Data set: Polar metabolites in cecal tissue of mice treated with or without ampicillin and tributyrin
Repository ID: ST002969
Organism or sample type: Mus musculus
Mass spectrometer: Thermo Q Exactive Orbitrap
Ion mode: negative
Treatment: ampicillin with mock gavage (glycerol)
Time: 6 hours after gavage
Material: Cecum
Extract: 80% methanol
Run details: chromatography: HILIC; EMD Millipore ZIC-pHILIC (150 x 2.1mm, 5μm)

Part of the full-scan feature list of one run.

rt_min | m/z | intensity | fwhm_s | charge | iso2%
5.96 | 338.197 | 4.3e4 | 15 | - | -
5.96 | 146.055 | 3.7e4 | 41 | - | -
5.96 | 216.089 | 3.5e4 | 9 | - | -
5.96 | 132.020 | 3.5e4 | 13 | - | -
5.96 | 794.442 | 4.6e4 | 22 | - | -
5.96 | 868.573 | 4.4e4 | 76 | 1 | -
5.96 | 577.307 | 4.0e4 | 17 | - | -
5.99 | 204.033 | 2.3e5 | 15 | 1 | -
5.99 | 216.070 | 1.1e5 | 35 | - | -
5.99 | 111.059 | 1.0e5 | 11 | - | -
5.99 | 309.643 | 4.5e4 | 13 | - | -
5.99 | 110.868 | 3.6e4 | 7 | - | -
5.99 | 116.035 | 3.4e4 | 47 | - | -
6.00 | 625.360 | 7.0e4 | 22 | 1 | -
6.02 | 170.021 | 2.4e5 | 72 | - | -
6.02 | 236.005 | 5.8e4 | 41 | - | -
6.02 | 210.983 | 5.6e4 | 13 | - | -
6.02 | 83.991 | 5.3e4 | 17 | - | -
6.02 | 315.189 | 4.9e4 | 13 | - | -
6.02 | 407.280 | 4.9e4 | 71 | - | -
6.02 | 215.050 | 3.8e4 | 25 | - | -
6.02 | 68.996 | 3.5e4 | 59 | - | -
6.02 | 61.024 | 3.4e4 | 13 | - | -
6.03 | 793.438 | 8.8e4 | 22 | - | -
6.03 | 615.317 | 3.9e4 | 37 | 1 | -
6.03 | 540.295 | 3.5e4 | 21 | 1 | -
6.05 | 128.018 | 1.4e5 | 19 | - | -
6.05 | 208.986 | 1.3e5 | 20 | - | -
6.05 | 269.045 | 9.5e4 | 15 | - | -
6.06 | 578.328 | 3.3e4 | 23 | - | -
6.08 | 126.002 | 1.3e5 | 21 | - | -
6.08 | 142.026 | 1.1e5 | 11 | - | -
6.08 | 229.038 | 6.1e4 | 19 | - | -
6.08 | 238.108 | 3.5e4 | 19 | - | -
6.11 | 117.056 | 2.4e5 | 28 | - | -
6.11 | 220.018 | 6.3e4 | 211 | - | -
6.11 | 282.252 | 3.5e4 | 50 | - | -
6.11 | 253.217 | 3.4e4 | 132 | - | -
6.12 | 600.370 | 3.6e4 | 27 | 1 | -
6.15 | 227.067 | 1.6e5 | 19 | - | -
